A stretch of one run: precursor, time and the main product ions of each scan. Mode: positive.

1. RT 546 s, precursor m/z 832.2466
[830.6989, 1000]
[184.0733, 256]
[760.5865, 219]
[413.2692, 159]
[830.5650, 147]
[832.2449, 109]
[647.4572, 67]
[803.6670, 60]
[649.5194, 52]
[803.5472, 52]
[599.5063, 47]
[773.5071, 41]
[355.0702, 37]

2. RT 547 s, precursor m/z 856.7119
[846.6965, 1000]
[856.7122, 810]
[184.0739, 382]
[832.5811, 245]
[830.7045, 142]
[759.5724, 72]
[846.6339, 50]
[760.5837, 38]
[832.2407, 37]
[846.5922, 35]
[832.7159, 35]
[830.5786, 31]

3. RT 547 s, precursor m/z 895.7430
[895.7347, 1000]
[893.7201, 332]
[880.7195, 183]
[856.7195, 40]
[846.6945, 27]
[808.5849, 25]
[184.0728, 19]
[836.6257, 13]

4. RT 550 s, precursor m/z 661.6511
[626.6129, 1000]
[661.6454, 142]
[360.3524, 86]
[346.3365, 76]
[643.6039, 54]

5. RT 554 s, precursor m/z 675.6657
[640.6295, 1000]
[360.3536, 597]
[675.6672, 212]
[658.6401, 32]

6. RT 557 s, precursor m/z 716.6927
[716.6917, 1000]
[711.5652, 922]
[59.0626, 386]
[703.6957, 172]
[343.2262, 42]

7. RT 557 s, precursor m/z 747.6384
[716.6943, 1000]
[711.5731, 263]
[747.6411, 242]
[703.7007, 53]
[88.1139, 43]
[681.6292, 41]
[716.5846, 33]

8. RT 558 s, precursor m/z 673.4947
[638.6190, 1000]
[369.3534, 622]
[671.5782, 356]
[358.3381, 157]
[639.6285, 107]
[370.3578, 103]
[371.3602, 81]
[640.6260, 75]
[303.2338, 53]
[671.6162, 51]
[161.1327, 34]

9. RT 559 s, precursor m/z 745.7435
[736.6466, 1000]
[745.7340, 738]
[88.1134, 540]
[696.5966, 434]
[439.3773, 386]
[575.5076, 285]
[463.3823, 253]
[437.3659, 172]
[369.3555, 89]
[736.5804, 83]
[88.0763, 74]
[491.4123, 71]
[603.5377, 60]
[719.5781, 53]
[661.6122, 43]
[449.3112, 37]
[603.5605, 31]
[184.0718, 30]

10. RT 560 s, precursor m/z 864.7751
[756.6104, 1000]
[696.5869, 380]
[864.7644, 324]
[355.2530, 162]
[829.7279, 155]
[373.2628, 110]
[573.4874, 98]
[575.5067, 97]
[756.5526, 88]
[591.4985, 81]
[577.5158, 65]
[551.5037, 58]
[745.7417, 34]
[756.7355, 32]

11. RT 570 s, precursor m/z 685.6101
[685.6098, 1000]
[317.2100, 390]
[492.4046, 135]
[429.3749, 123]
[370.3571, 48]
[369.3512, 48]
[650.6127, 44]
[475.3036, 35]
[363.1754, 26]
[368.3465, 21]
[419.2314, 21]
[177.0908, 19]
[440.3781, 17]
[386.3474, 17]

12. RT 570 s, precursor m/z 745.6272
[685.5533, 1000]
[745.6249, 414]
[685.6062, 310]
[317.2101, 125]
[59.0618, 40]

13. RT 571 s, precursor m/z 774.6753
[774.6769, 1000]
[745.6264, 541]
[685.5541, 235]
[88.1137, 157]
[184.0739, 107]
[685.6068, 75]
[756.5554, 39]
[745.7125, 33]
[745.5087, 25]
[711.6323, 22]
[745.5633, 22]
[715.4489, 20]
[264.2726, 19]
[429.3755, 18]
[518.4878, 16]

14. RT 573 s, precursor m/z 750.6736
[750.6711, 1000]
[721.6252, 867]
[721.4726, 233]
[88.1121, 185]
[369.3519, 78]
[663.5717, 59]
[721.5103, 57]
[478.3823, 39]
[451.2245, 38]
[580.5477, 35]
[295.2249, 28]

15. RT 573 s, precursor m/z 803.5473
[413.2663, 1000]
[803.5432, 366]
[776.6751, 249]
[750.5579, 113]
[506.4280, 88]
[786.6771, 81]
[750.6689, 80]
[505.4272, 61]
[776.5760, 59]
[601.5137, 43]
[600.5105, 41]
[499.6834, 41]
[721.4702, 40]
[184.0734, 39]
[523.5296, 39]
[575.5081, 37]
[721.6223, 33]
[479.4089, 31]
[599.5085, 30]

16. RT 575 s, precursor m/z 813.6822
[813.6819, 1000]
[760.5847, 758]
[184.0733, 368]
[795.6381, 318]
[758.5695, 295]
[197.0789, 73]
[796.6355, 66]
[198.0846, 25]

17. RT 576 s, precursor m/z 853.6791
[840.7086, 1000]
[817.6081, 410]
[599.5026, 344]
[543.4398, 250]
[853.6879, 200]
[813.6854, 165]
[817.6982, 77]
[813.6177, 72]
[545.4617, 56]
[601.5189, 47]
[760.5964, 46]
[337.2758, 46]
[817.6528, 42]
[597.4826, 41]
[817.7441, 38]
[823.6830, 38]
[184.0739, 34]
[840.5966, 34]

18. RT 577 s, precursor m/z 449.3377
[59.0628, 1000]
[449.3394, 562]
[149.0243, 115]
[59.0835, 49]

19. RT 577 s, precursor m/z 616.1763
[515.4146, 1000]
[616.1790, 711]
[329.2142, 365]
[532.4403, 278]
[557.1646, 155]
[515.3452, 132]
[532.3930, 96]
[143.0159, 88]
[347.2253, 67]
[449.3280, 48]
[532.2951, 44]
[532.3281, 37]

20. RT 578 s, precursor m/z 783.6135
[680.6212, 1000]
[184.0731, 994]
[663.4541, 294]
[724.4961, 122]
[185.0761, 108]
[607.3885, 101]
[495.2660, 97]
[551.3306, 84]
[369.3517, 59]
[600.5003, 57]
[680.4835, 55]
[616.1768, 40]
[680.6958, 37]
[616.4575, 36]
[124.9993, 35]
[565.3397, 35]

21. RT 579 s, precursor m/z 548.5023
[219.0554, 1000]
[445.3690, 994]
[279.0949, 848]
[548.4988, 764]
[419.3533, 758]
[149.0592, 736]
[475.4116, 660]
[195.0534, 405]
[195.0159, 380]
[107.0489, 367]
[428.3795, 300]
[167.0726, 298]
[361.3066, 276]
[475.3813, 237]
[445.2372, 229]
[237.0698, 223]
[220.9936, 215]
[203.1270, 207]
[163.1156, 185]
[205.1223, 156]
[177.0458, 145]
[163.0786, 139]
[88.1152, 102]
[149.1293, 89]
[531.4670, 84]
[475.4398, 79]
[237.0889, 56]
[102.1296, 37]

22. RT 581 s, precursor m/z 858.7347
[845.6677, 1000]
[810.6027, 643]
[858.7327, 577]
[184.0734, 111]
[845.7452, 104]
[758.5689, 77]
[806.5601, 53]
[845.5775, 47]
[806.7351, 45]
[782.5766, 45]

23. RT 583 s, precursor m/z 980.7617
[963.7286, 1000]
[916.7401, 433]
[980.7538, 310]
[655.4934, 125]
[895.6789, 124]
[895.7368, 106]
[291.2320, 98]
[821.6631, 75]
[617.5160, 57]
[595.4677, 39]
[859.6761, 38]
[603.5422, 31]
[899.7715, 31]

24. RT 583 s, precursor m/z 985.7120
[985.7112, 1000]
[963.7282, 911]
[980.7543, 166]
[655.4930, 95]
[291.2313, 65]
[916.7434, 55]

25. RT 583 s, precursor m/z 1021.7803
[985.7087, 1000]
[963.7239, 196]
[1021.7773, 191]
[980.7548, 45]
[985.8231, 36]
[655.4927, 34]

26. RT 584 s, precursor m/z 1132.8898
[1132.8861, 1000]
[985.7137, 164]
[1021.7823, 113]
[184.0736, 69]
[1021.8660, 48]
[963.7311, 40]
[980.7559, 10]
[1003.8873, 10]
[1021.8297, 8]
[985.8419, 7]
[985.8562, 7]
[677.4716, 5]
[1018.5182, 5]

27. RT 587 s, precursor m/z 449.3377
[149.0236, 1000]
[391.2841, 179]
[59.0628, 113]
[279.1594, 94]
[167.0332, 91]
[449.3404, 32]

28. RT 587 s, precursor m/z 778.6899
[478.3880, 1000]
[778.6810, 749]
[743.6215, 400]
[761.6357, 195]
[491.3381, 166]
[481.4238, 110]
[505.4224, 104]
[449.3399, 90]
[507.4413, 64]
[507.4885, 53]
[239.0600, 49]
[289.0655, 49]
[391.2893, 48]
[461.2824, 45]
[255.0513, 31]

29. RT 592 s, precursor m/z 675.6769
[658.6505, 1000]
[338.3419, 487]
[515.4107, 482]
[640.6335, 347]
[675.6692, 205]
[329.2142, 196]
[532.4342, 156]
[143.0138, 116]
[616.1788, 102]
[532.3839, 57]
[321.3150, 52]
[303.3082, 50]
[360.3497, 39]
[340.3580, 30]

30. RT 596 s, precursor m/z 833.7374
[818.7202, 1000]
[830.7258, 828]
[833.7296, 766]
[547.4705, 560]
[601.5182, 552]
[521.4553, 541]
[573.4891, 403]
[519.4409, 358]
[575.5023, 290]
[830.5801, 223]
[545.4522, 130]
[533.4590, 125]
[59.0621, 123]
[557.4544, 89]
[531.4316, 73]
[184.0717, 62]
[535.4732, 56]
[812.7950, 56]
[801.6877, 56]
[603.5366, 51]
[830.6321, 50]
[830.8136, 50]
[337.2710, 47]
[559.4982, 44]
[771.5062, 44]
[549.4878, 43]
[589.5244, 42]
[559.4584, 38]

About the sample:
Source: Mus musculus
Study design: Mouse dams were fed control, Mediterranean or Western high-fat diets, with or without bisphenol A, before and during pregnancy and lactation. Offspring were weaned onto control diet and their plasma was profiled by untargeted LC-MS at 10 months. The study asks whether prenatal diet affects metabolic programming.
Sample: material: plasma; time: 10 months; treatment: maternal control diet plus BPA
Title: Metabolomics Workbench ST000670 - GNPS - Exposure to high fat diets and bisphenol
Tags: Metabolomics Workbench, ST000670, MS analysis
